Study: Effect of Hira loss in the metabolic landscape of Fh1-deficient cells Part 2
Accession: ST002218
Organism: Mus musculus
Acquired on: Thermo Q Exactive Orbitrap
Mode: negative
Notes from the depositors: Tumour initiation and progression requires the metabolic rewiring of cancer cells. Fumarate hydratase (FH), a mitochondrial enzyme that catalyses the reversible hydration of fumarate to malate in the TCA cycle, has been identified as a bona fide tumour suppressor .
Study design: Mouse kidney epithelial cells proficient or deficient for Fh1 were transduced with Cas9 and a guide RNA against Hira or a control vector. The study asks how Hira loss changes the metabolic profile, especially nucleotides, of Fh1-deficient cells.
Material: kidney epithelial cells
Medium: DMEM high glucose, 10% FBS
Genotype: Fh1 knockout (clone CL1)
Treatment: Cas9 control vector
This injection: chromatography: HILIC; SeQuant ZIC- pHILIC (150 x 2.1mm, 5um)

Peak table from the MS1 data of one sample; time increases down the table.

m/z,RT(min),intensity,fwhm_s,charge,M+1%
170.997,1.86,6.3e5,43,-,-
164.035,1.86,2.2e5,33,-,-
190.072,1.88,8.6e5,11,1,8
206.047,1.88,3.9e5,37,-,-
130.051,1.88,2.7e5,15,-,-
377.143,1.88,2.0e5,42,-,-
154.037,1.88,1.3e5,32,-,-
78.919,1.88,8.1e4,28,-,-
118.051,1.90,3.2e5,30,-,-
250.037,1.90,1.9e5,43,-,-
146.046,1.90,1.6e5,14,-,-
139.007,1.90,8.5e4,33,-,-
154.064,1.90,7.7e4,10,-,-
94.981,1.92,9.6e5,113,-,-
85.030,1.92,5.8e5,46,-,-
160.062,1.92,2.6e5,27,-,-
272.019,1.92,1.4e5,39,-,-
132.012,1.96,1.6e5,20,-,-
74.025,1.96,1.0e5,29,-,-
166.957,1.98,7.5e4,25,-,-
217.083,2.05,1.8e5,23,-,-
162.960,2.05,1.0e5,30,-,-
228.932,2.05,7.7e4,25,-,-
75.002,2.07,3.8e5,6,-,-
75.015,2.07,2.3e5,6,-,-
75.026,2.07,1.3e5,5,-,-
92.025,2.07,8.7e4,44,-,-
141.924,2.07,8.1e4,21,-,-
94.030,2.07,8.0e4,40,-,-
312.012,2.09,1.6e5,28,-,-
74.999,2.09,9.0e4,8,-,-
138.020,2.11,8.5e5,16,-,-
142.917,2.11,9.2e4,38,-,-
215.047,2.11,9.1e4,15,-,-
137.036,2.11,8.8e4,13,-,-
188.939,2.13,7.9e4,24,-,-
137.001,2.13,7.5e4,10,-,-
219.167,2.17,1.2e5,56,-,-
290.029,2.17,9.3e4,29,-,-
83.025,2.17,8.6e4,9,-,-
